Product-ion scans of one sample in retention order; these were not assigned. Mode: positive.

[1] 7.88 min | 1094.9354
5-30%: 152.070 / 173.128 / 186.124 / 205.093 / 213.088 / 227.173 / 299.185 / 316.159 / 343.158 / 472.236 / 480.245 / 676.339 / 758.382 / 823.417 / 1094.940
30-100%: 120.081 / 129.101 / 136.075 / 138.056 / 138.089 / 187.108 / 197.128 / 204.088 / 216.099 / 217.080 / 234.108 / 242.148 / 243.146 / 244.092 / 347.192 / 399.208 / 453.150 / 470.267 / 575.299 / 736.378 / 822.924

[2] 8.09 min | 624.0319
0-5%: 393.970 / 415.972 / 455.987 / 475.993 / 477.988 / 558.015 / 624.031
5-30%: 540.005
30-100%: 622.029

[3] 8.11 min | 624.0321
0-5%: 393.970 / 455.987 / 475.992 / 558.015 / 624.031
5-30%: 477.989 / 540.004
30-100%: 622.029

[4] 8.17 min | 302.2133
0-5%: 91.052 / 95.089 / 98.067 / 113.107 / 173.104 / 174.901 / 184.075 / 217.883 / 239.259 / 245.892 / 281.178 / 283.116
5-30%: 107.084 / 109.101 / 120.999 / 135.114 / 150.140 / 189.866 / 198.222 / 203.882 / 213.165 / 222.217 / 224.236 / 253.270 / 255.296 / 256.205 / 257.218 / 262.250 / 263.252 / 265.271 / 284.286 / 302.213
30-100%: 252.268 / 264.267 / 282.278 / 283.282

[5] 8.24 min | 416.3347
5-30%: 95.085 / 105.046 / 113.059 / 119.085 / 123.116 / 133.063 / 135.118 / 145.049 / 155.004 / 159.965 / 162.961 / 163.113 / 181.966 / 190.905 / 217.036 / 218.079 / 219.210 / 230.025 / 248.880 / 252.076 / 278.875 / 291.788 / 294.279 / 305.125 / 323.262 / 324.317 / 325.098 / 331.187 / 333.143 / 339.253 / 347.784 / 370.022 / 378.718 / 392.745
30-100%: 144.103 / 416.333

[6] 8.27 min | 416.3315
5-30%: 107.086 / 109.097 / 120.106 / 136.926 / 145.104 / 149.130 / 151.111 / 154.122 / 155.088 / 157.885 / 158.979 / 168.966 / 174.131 / 184.073 / 184.982 / 198.130 / 201.169 / 202.890 / 204.128 / 227.181 / 238.967 / 251.874 / 257.881 / 263.901 / 297.712 / 298.213 / 299.151 / 336.183 / 338.922 / 357.252 / 375.845 / 403.118
30-100%: 133.065 / 144.099 / 145.047 / 416.334

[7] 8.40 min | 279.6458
5-30%: 120.017 / 121.065 / 125.029 / 126.005 / 133.026 / 135.928 / 150.045 / 154.977 / 162.946 / 165.025 / 183.916 / 200.949 / 201.043 / 205.113 / 206.082 / 207.114 / 263.152
30-100%: 95.015 / 112.992 / 118.921 / 119.020 / 124.999 / 136.930 / 154.939 / 156.888 / 166.065 / 167.915 / 169.072 / 169.967 / 174.904 / 179.105 / 180.956 / 181.037 / 184.074 / 198.976 / 240.098

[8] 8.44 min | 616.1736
5-30%: 96.093 / 106.063 / 110.072 / 134.061 / 136.067 / 184.071 / 188.091 / 201.121 / 206.102 / 220.037 / 221.060 / 255.842 / 314.275 / 315.129 / 328.094 / 337.273 / 338.285 / 350.376 / 372.822 / 456.466 / 466.106 / 493.147 / 498.150 / 515.289 / 532.310 / 533.303 / 557.222 / 558.170 / 559.154 / 562.317 / 580.345 / 592.982 / 614.179
30-100%: 313.271 / 557.165 / 616.175

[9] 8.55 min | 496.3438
0-5%: 313.275
5-30%: 125.001 / 185.077
30-100%: 184.076

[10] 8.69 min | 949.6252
0-5%: 478.328 / 498.345
5-30%: 104.107 / 184.074 / 497.343
30-100%: 496.341

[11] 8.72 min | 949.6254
0-5%: 478.328 / 498.344
5-30%: 104.108 / 184.073 / 497.343
30-100%: 496.340

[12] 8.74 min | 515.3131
0-5%: 162.947 / 184.073 / 240.100 / 314.275 / 415.219 / 449.195 / 478.256 / 479.332 / 515.313
5-30%: 104.107 / 146.982 / 313.274 / 460.251 / 478.329
30-100%: 459.248

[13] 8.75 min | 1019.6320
0-5%: 185.076 / 378.988 / 459.247 / 479.329 / 510.355 / 518.320 / 520.330 / 552.258 / 992.672 / 993.674 / 1019.631
5-30%: 104.107 / 478.328 / 497.342 / 498.346 / 519.323 / 673.245 / 991.671
30-100%: 184.073 / 496.340

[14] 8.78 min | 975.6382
0-5%: 339.286
5-30%: 104.106 / 184.073 / 478.327 / 497.342 / 498.343
30-100%: 496.339

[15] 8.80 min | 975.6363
0-5%: 88.029 / 105.108 / 120.083 / 125.034 / 129.102 / 136.079 / 159.089 / 173.127 / 181.071 / 185.130 / 187.075 / 204.087 / 213.084 / 227.099 / 236.891 / 241.098 / 258.104 / 267.111 / 313.273 / 337.273 / 340.291 / 364.692 / 456.216 / 485.261 / 496.284 / 498.345 / 518.317 / 519.325 / 522.350 / 523.361
5-30%: 104.106 / 339.288 / 478.331 / 497.342
30-100%: 184.073 / 496.338

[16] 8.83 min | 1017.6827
0-5%: 59.963 / 105.112 / 124.997 / 155.010 / 175.116 / 204.092 / 213.162 / 258.113 / 329.178 / 360.732 / 374.132 / 459.247 / 478.327 / 480.294 / 498.342 / 510.354 / 544.338 / 546.366 / 588.779 / 605.904 / 616.222 / 668.314 / 722.753
5-30%: 104.107 / 120.082 / 136.073 / 185.075 / 337.270 / 339.292 / 497.342 / 518.318 / 523.357 / 1017.679
30-100%: 184.072 / 496.338 / 522.354

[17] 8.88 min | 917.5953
0-5%: 120.081 / 129.105 / 136.074 / 142.029 / 159.090 / 198.052 / 267.286 / 309.301 / 341.296 / 364.263 / 440.300 / 482.312 / 482.361 / 483.319
5-30%: 155.011 / 216.062 / 266.283 / 284.294 / 308.291 / 340.292 / 419.254 / 420.286 / 439.302 / 462.297 / 463.301 / 481.309
30-100%: 339.288 / 438.296 / 480.307

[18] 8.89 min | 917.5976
0-5%: 129.101 / 142.025 / 198.052 / 265.252 / 267.286 / 285.295 / 309.300 / 341.295 / 364.259 / 421.289 / 440.300 / 482.313 / 482.361
5-30%: 155.010 / 216.061 / 266.283 / 284.294 / 308.295 / 340.292 / 419.254 / 420.286 / 439.300 / 462.297 / 463.299 / 481.310
30-100%: 339.289 / 438.297 / 480.309

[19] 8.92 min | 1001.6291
0-5%: 339.281
5-30%: 104.105 / 184.068 / 504.329 / 523.345 / 524.346
30-100%: 522.341

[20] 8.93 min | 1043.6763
5-30%: 104.104 / 184.069 / 504.330 / 523.344 / 524.346 / 1043.672
30-100%: 522.342

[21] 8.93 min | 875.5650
0-5%: 136.073 / 159.083 / 169.122 / 172.068 / 179.114 / 187.102 / 284.186 / 409.120 / 427.043 / 440.290 / 485.259 / 527.218
5-30%: 104.103 / 120.075 / 145.096 / 155.005 / 184.066 / 195.108 / 198.047 / 235.103 / 251.105 / 266.277 / 267.277 / 284.286 / 285.292 / 364.250 / 365.250 / 420.277 / 421.282 / 439.288 / 489.029 / 522.341 / 523.344 / 544.324 / 578.254
30-100%: 438.285

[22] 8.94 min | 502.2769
5-30%: 95.096 / 104.103 / 120.964 / 136.926 / 137.128 / 145.094 / 154.936 / 163.013 / 167.037 / 172.954 / 176.988 / 184.071 / 192.956 / 198.961 / 240.095 / 266.277 / 281.158 / 340.286 / 379.268 / 391.350 / 395.031 / 415.186 / 440.231 / 441.226 / 442.227 / 444.236 / 445.265 / 457.180 / 460.243 / 461.243 / 475.203 / 502.276
30-100%: 194.997 / 339.281 / 443.238 / 459.236

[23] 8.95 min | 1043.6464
0-5%: 504.317 / 524.332
5-30%: 104.102 / 184.064 / 523.330 / 1043.646
30-100%: 522.328

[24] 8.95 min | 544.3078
0-5%: 105.104 / 340.271 / 441.213 / 487.243 / 504.316
5-30%: 104.101 / 146.973 / 184.063 / 339.269 / 486.240 / 544.306
30-100%: 485.237

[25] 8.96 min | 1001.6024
0-5%: 481.322 / 504.316
5-30%: 104.101 / 184.063 / 480.317 / 523.329 / 524.332
30-100%: 522.327

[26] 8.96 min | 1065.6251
0-5%: 504.313 / 523.327 / 536.340 / 625.416
5-30%: 184.064 / 486.240 / 522.324 / 546.311 / 1065.625
30-100%: 104.101 / 485.237 / 544.307 / 545.309

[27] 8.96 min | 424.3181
5-30%: 93.063 / 98.098 / 104.099 / 109.099 / 111.847 / 112.987 / 122.106 / 123.074 / 130.993 / 133.092 / 135.111 / 137.131 / 139.985 / 144.093 / 144.982 / 149.016 / 157.041 / 161.123 / 162.108 / 163.135 / 184.063 / 199.023 / 207.157 / 209.098 / 239.074 / 250.257 / 266.918 / 269.157 / 279.930 / 281.045 / 311.234 / 314.016 / 330.110 / 345.131 / 376.161
30-100%: 424.320

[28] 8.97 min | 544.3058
0-5%: 340.271 / 441.211 / 475.188 / 487.240 / 504.315
5-30%: 104.101 / 146.973 / 184.063 / 339.269 / 486.237 / 544.306
30-100%: 485.235

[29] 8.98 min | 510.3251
0-5%: 124.993 / 327.269 / 337.253 / 492.317
5-30%: 104.101 / 185.065 / 510.325
30-100%: 184.063

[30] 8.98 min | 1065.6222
0-5%: 105.105 / 130.059 / 339.267 / 487.240 / 504.312 / 523.327 / 536.339
5-30%: 184.062 / 486.238 / 522.325 / 546.310 / 1065.623
30-100%: 104.101 / 485.235 / 544.305 / 545.307

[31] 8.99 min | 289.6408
5-30%: 102.086 / 105.064 / 124.992 / 130.992 / 140.975 / 146.981 / 165.999 / 170.906 / 180.902 / 181.015 / 196.920 / 198.916 / 199.926 / 201.921 / 206.913 / 208.915 / 209.918 / 211.920 / 223.982 / 224.948 / 224.985 / 234.934 / 237.978 / 240.086 / 254.936 / 257.992 / 258.993 / 259.983 / 268.993 / 273.998 / 282.001 / 284.005
30-100%: 184.062 / 214.926 / 255.987 / 256.005

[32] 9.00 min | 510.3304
0-5%: 258.096 / 327.273 / 337.255 / 492.320
5-30%: 104.102 / 124.994 / 185.067 / 510.331
30-100%: 184.064

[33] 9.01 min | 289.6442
5-30%: 102.087 / 104.100 / 142.972 / 151.982 / 163.006 / 167.030 / 170.907 / 170.982 / 172.905 / 181.016 / 181.043 / 182.091 / 183.091 / 188.915 / 198.079 / 198.107 / 199.928 / 201.923 / 202.931 / 206.913 / 209.925 / 214.929 / 223.985 / 236.941 / 237.981 / 238.984 / 240.090 / 256.006 / 257.009 / 257.993 / 269.000 / 271.991 / 272.972
30-100%: 124.994 / 184.064 / 196.919

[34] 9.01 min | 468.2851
0-5%: 95.079 / 98.981 / 151.143 / 198.044 / 217.978 / 271.249 / 298.290 / 313.258 / 329.278 / 407.233
5-30%: 155.001 / 173.012 / 296.279 / 297.285 / 328.276
30-100%: 327.273

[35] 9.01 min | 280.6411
5-30%: 104.102 / 112.989 / 113.981 / 123.990 / 149.020 / 150.038 / 154.935 / 164.016 / 166.057 / 170.906 / 172.945 / 175.131 / 180.947 / 185.068 / 193.920 / 195.933 / 198.958 / 199.966 / 205.089 / 225.028 / 228.967 / 230.980 / 232.954 / 241.081 / 248.019 / 256.964 / 260.118 / 269.955
30-100%: 118.915 / 124.992 / 136.924 / 139.024 / 162.938 / 184.064 / 192.949 / 210.958

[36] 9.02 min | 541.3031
0-5%: 95.086 / 102.051 / 105.106 / 107.078 / 109.098 / 124.992 / 131.835 / 136.927 / 155.002 / 212.044 / 220.028 / 221.050 / 229.035 / 248.041 / 314.068 / 340.280 / 366.013 / 401.146 / 412.022 / 457.176 / 462.051 / 486.049 / 505.327 / 506.334 / 524.288 / 541.300
5-30%: 146.974 / 184.065 / 339.202 / 339.271 / 475.189 / 486.247 / 492.334 / 504.319
30-100%: 104.103 / 485.241

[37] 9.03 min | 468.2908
0-5%: 109.098 / 124.013 / 173.016 / 198.045 / 253.243 / 293.293 / 329.286 / 407.238
5-30%: 98.981 / 155.003 / 296.284 / 297.283 / 328.279
30-100%: 327.277

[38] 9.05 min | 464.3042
0-5%: 124.995 / 136.055 / 142.023 / 154.157 / 173.015 / 197.218 / 199.020 / 234.949 / 250.246 / 278.279 / 291.976 / 292.146 / 294.304 / 296.291 / 296.919 / 307.116 / 311.310 / 312.304 / 323.846 / 327.179 / 328.300 / 391.270 / 446.873 / 447.294 / 448.325
5-30%: 95.084 / 98.983 / 155.006 / 293.297 / 310.304 / 313.267 / 327.282 / 390.267 / 446.294 / 464.306
30-100%: 292.294

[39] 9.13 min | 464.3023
0-5%: 98.981 / 109.097 / 294.298
5-30%: 155.006 / 293.295 / 310.301 / 311.304 / 390.265 / 446.289 / 464.301
30-100%: 292.292

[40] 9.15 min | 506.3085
0-5%: 84.936 / 121.100 / 123.111 / 155.004 / 161.126 / 166.057 / 173.015 / 173.972 / 181.020 / 185.070 / 228.974 / 291.264 / 292.298 / 313.265 / 357.052 / 367.295 / 429.066 / 429.310 / 430.306 / 459.212 / 461.241 / 464.300 / 501.212 / 504.344
5-30%: 104.104 / 109.097 / 124.995 / 194.997 / 240.092 / 327.279 / 334.301 / 337.265 / 365.296 / 366.297 / 492.327
30-100%: 184.068

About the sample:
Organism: Homo sapiens
Mass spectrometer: maXis
Study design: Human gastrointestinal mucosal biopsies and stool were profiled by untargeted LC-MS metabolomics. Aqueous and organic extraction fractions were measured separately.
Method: aqueous extract, maXis
Material: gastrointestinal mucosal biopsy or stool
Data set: Human dataset
